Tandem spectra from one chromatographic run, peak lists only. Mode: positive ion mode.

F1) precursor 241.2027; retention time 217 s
70-100%: [241.204]
30-70%: [93.086]
10-30%: [95.095 123.116 124.121 140.141 161.096 169.118 172.081 173.003 196.106 223.092 223.145 238.206]

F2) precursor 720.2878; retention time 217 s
70-100%: [181.050]
30-70%: [161.058 427.187]
10-30%: [109.047 151.039 189.091 209.081 325.089 330.132 331.147 343.096 344.104 349.030 703.137]

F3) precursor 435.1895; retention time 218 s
70-100%: [435.193]
30-70%: [78.940 121.037 123.047 165.128 167.072 205.162 218.131 277.168 298.037 321.189 401.152 411.139 433.222]

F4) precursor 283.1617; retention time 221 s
70-100%: [107.049]
30-70%: [147.079]
10-30%: [108.051 108.078 123.084 125.097 133.071 135.113 191.067 200.071 212.073 221.113 223.127 233.107]

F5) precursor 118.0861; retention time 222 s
70-100%: [118.086]
0-10%: [98.927]

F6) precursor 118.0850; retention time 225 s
70-100%: [118.084]
30-70%: [88.416]
10-30%: [87.623 112.966]

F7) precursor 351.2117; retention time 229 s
70-100%: [351.212]
10-30%: [109.091 112.091 123.045 128.054 132.058 145.101 167.111 177.122 183.208 205.159 291.841 340.973 349.199]

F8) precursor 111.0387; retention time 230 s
70-100%: [79.018 96.013]
30-70%: [87.004 91.024 97.031 99.012 111.041]

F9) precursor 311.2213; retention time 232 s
70-100%: [155.103 193.164 294.206 311.225]
30-70%: [109.103 121.105 165.128 175.149 189.130 199.154 207.145 211.170 253.111 299.054]

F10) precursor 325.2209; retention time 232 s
70-100%: [140.061 169.051 209.152]
30-70%: [86.095 145.101 146.108 149.132 181.081 187.149 202.016 209.119 259.069 262.968 306.205]

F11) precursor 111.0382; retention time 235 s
70-100%: [88.023]
30-70%: [90.950 96.008 97.026]

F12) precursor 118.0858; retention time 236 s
70-100%: [118.086]
10-30%: [109.062]

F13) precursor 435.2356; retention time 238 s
70-100%: [228.126 399.201 435.238]
30-70%: [112.943 126.100 133.090 139.072 165.052 167.103 177.056 193.073 225.106 255.180 297.169]

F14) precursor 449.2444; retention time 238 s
70-100%: [449.247]
30-70%: [174.069]
10-30%: [117.074 121.033 125.099 177.109 179.096 209.119 275.104 331.148 349.186 389.304 394.264 433.058]

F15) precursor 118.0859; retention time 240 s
70-100%: [118.086]
30-70%: [116.963]

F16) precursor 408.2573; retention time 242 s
70-100%: [125.096 157.084 373.219 374.218]
30-70%: [99.081 153.093 168.040 181.086 208.134 245.142 246.141 250.112 355.209 390.199]

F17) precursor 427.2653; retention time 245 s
70-100%: [427.265]
10-30%: [102.063 107.084 111.087 129.091 139.115 140.078 158.017 159.119 167.142 168.112 229.154 338.017 379.281]

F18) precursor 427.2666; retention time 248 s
70-100%: [427.262]
30-70%: [89.056 119.090 129.100 137.059 187.109 274.152 277.185 291.151 318.221 331.217 349.238 377.258 407.215]

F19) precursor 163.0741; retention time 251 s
70-100%: [105.032 163.073]
30-70%: [105.051 127.097 145.103]
10-30%: [84.957 106.036]
0-10%: [147.143]

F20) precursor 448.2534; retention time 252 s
70-100%: [243.126 413.213]
30-70%: [121.042 124.081 171.100 189.132 212.090 245.139 261.128 289.147 307.128 389.189 393.258 433.205]

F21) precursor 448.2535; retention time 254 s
70-100%: [227.127]
30-70%: [123.081 155.067 189.050 245.140 413.223 433.206]
10-30%: [125.093 225.130 246.216 261.134 393.268 431.226 432.225]

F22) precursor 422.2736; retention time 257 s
70-100%: [387.236]
30-70%: [125.095 245.136]
10-30%: [98.108 107.090 171.099 217.143 227.129 247.146 385.228 386.257 387.164 387.279 388.238]

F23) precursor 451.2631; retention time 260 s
70-100%: [451.265]
30-70%: [95.085 96.088 122.081 123.078 162.127 169.057 229.154 261.110 295.147 305.166 333.185 361.224 449.241]

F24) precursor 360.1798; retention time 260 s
70-100%: [163.075]
30-70%: [121.123 153.093 177.127 199.069 202.177 283.094 307.221 342.189]
10-30%: [143.101 221.119 245.023 294.253 300.244]

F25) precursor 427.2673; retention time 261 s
70-100%: [425.215]
30-70%: [125.097 207.154 219.193 221.148 231.146 242.042 249.157 275.127 306.108 317.208 343.231 395.340 427.269]

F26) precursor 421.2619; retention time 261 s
70-100%: [421.260]
30-70%: [93.076 153.056 155.955 171.139 178.068 181.097 195.120 231.072 235.206 281.138 305.194 310.138 385.256]

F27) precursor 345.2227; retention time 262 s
70-100%: [163.074]
30-70%: [123.126 125.093 146.082 165.069 173.121 179.101 185.137 207.140 243.101 243.141 267.195 273.224 309.211]

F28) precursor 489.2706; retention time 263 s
70-100%: [177.111 265.139 453.249 456.242 471.249]
30-70%: [80.053 101.064 102.064 202.143 203.210 271.142 305.128 395.115 415.282]

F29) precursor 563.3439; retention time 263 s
70-100%: [167.072 175.072 177.111]
30-70%: [137.103 187.074 243.150 288.265 307.117 365.160 393.212 483.286 529.298 549.299 561.324]

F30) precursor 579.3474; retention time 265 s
70-100%: [102.071 137.059 209.081 232.864 269.145 272.154 283.118 329.122 363.244 365.203 441.091 463.270 563.357 577.331]

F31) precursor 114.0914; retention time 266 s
70-100%: [114.091]
10-30%: [76.927]

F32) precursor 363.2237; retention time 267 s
70-100%: [363.223]
30-70%: [155.108 167.071 168.099 179.120 190.123 247.137 291.101 354.170]
10-30%: [144.063 164.082 189.118 255.244 345.237]

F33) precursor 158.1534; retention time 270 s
70-100%: [158.153]
30-70%: [158.062]

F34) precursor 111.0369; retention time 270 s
70-100%: [87.004]
30-70%: [88.022 91.026 99.012]
10-30%: [88.035 92.070 97.034 102.031]

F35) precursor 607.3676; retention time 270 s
70-100%: [133.084]
30-70%: [89.058 117.089 146.095 168.104 199.128 209.159 220.814 221.137 265.165 373.900 605.362]
10-30%: [123.047 258.155]

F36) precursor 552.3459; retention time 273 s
70-100%: [89.060 133.084 221.136 446.271 550.264 550.373]
30-70%: [124.081 125.084 139.075 184.081 243.146 313.216 320.392 549.377]

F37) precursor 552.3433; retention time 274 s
70-100%: [146.096 243.150]
30-70%: [135.079 176.102 190.142 199.124 271.168 395.218 481.311 526.998 538.339 549.296 549.381 550.364]

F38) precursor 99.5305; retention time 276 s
70-100%: [79.018]
30-70%: [88.026]

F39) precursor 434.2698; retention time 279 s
70-100%: [167.105 191.070 195.083 279.141 305.086 322.212 379.215 397.267 414.265 415.192 432.287]
30-70%: [171.105 245.141 297.189]

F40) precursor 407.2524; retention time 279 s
70-100%: [407.249]
30-70%: [141.131 156.076 159.112 185.121 199.150 205.119 205.150 247.137 405.260]
10-30%: [99.041 154.118 175.104 231.125]

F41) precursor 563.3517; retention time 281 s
70-100%: [561.340 563.358]
30-70%: [113.095 127.106 137.092 143.103 177.053 181.086 223.124 243.153 263.165 286.910 313.156 371.145]

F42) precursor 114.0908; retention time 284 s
70-100%: [114.092]
10-30%: [114.110]
0-10%: [114.159]

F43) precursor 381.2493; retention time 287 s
70-100%: [203.182 381.247]
30-70%: [113.059 115.072 132.032 173.113 199.144 208.140 243.913 265.184 266.218 286.143 355.133 379.222]

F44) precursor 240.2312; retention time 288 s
70-100%: [240.231]
10-30%: [111.043]
0-10%: [95.083 105.037 106.038 106.054 109.099 149.067 163.078 183.176 188.963 198.175 206.031 231.138]

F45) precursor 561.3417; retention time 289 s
70-100%: [559.325]
30-70%: [87.044 121.103 124.083 167.108 195.097 201.124 209.158 218.087 295.212 357.196 367.340 558.421 561.336]

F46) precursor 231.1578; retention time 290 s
70-100%: [231.156]
30-70%: [95.087]
10-30%: [107.084 143.141 185.156 190.156 203.131 209.136 213.023 213.110 213.150]
0-10%: [121.098 139.122 217.949]

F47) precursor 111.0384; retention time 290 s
70-100%: [96.010 97.028 100.029 109.018]

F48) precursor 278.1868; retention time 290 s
70-100%: [278.186]
30-70%: [121.098 135.113 149.025 151.083 161.134 190.011 191.081 205.011 233.195 234.134 237.915 259.155 271.089]

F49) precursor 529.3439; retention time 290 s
70-100%: [495.316 527.293]
30-70%: [133.087 163.057 163.117 163.143 245.063 318.210 326.150 437.171 492.293 513.278 513.314 527.340]

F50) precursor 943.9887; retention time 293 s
70-100%: [943.989]
30-70%: [318.065 439.164 572.161 933.241]
10-30%: [177.053 247.103 414.176 418.163 497.197 502.263 532.300 556.286 721.297]

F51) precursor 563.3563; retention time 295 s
70-100%: [561.330 563.351]
30-70%: [131.070 143.075 145.050 176.100 245.135 353.224 373.158 411.281 417.224 440.975 491.309 530.302]

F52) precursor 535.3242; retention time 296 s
70-100%: [532.291 535.324]
30-70%: [175.949 191.128 192.110 223.169 234.871 235.090 249.091 251.119 290.219 321.129 497.279 533.290]

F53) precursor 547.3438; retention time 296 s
70-100%: [123.082 141.136 511.281]
30-70%: [171.105 187.117 201.135 219.169 227.124 238.102 261.108 431.268 463.266 529.287 545.285]

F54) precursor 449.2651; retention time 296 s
70-100%: [449.260]
30-70%: [387.251]
10-30%: [131.086 167.100 242.054 252.264 274.004 367.283 390.206 403.165 429.190 433.124 447.246 447.305]

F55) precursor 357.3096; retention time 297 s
70-100%: [254.246]
30-70%: [255.252]
10-30%: [163.079 175.104 186.185 238.102 256.252 314.963 323.169]
0-10%: [95.015 105.030 137.092 165.163 305.896]

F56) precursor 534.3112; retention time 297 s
70-100%: [534.306]
30-70%: [117.068 171.118 177.217 184.073 189.094 215.129 234.094 249.141 316.673 333.925 439.202 521.517 532.272]

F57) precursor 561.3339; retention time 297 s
70-100%: [559.316 561.338]
30-70%: [76.976 149.137 153.103 189.928 202.129 219.095 225.160 245.134 263.171 278.218 421.266 507.348]

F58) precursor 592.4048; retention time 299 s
70-100%: [338.267 537.347]
30-70%: [137.089 229.141 240.128 241.155 244.121 245.132 268.154 275.153 301.837 352.249 474.219 521.355]

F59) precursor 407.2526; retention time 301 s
70-100%: [407.253]
10-30%: [101.060 121.039 131.091 136.922 139.051 141.125 174.134 184.135 213.174 215.188 265.149 355.979 389.243]

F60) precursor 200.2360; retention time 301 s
70-100%: [200.234]
30-70%: [165.097 182.961 183.962]
10-30%: [141.113 149.983 181.121]
0-10%: [101.927]

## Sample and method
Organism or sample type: Homo sapiens
Mass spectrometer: maXis
Clinical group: healthy
Time: week 8
Treatment: personal products resumed
Material: skin swab, Arm
Method: C18 positive ESI, maXis Q-TOF
Project: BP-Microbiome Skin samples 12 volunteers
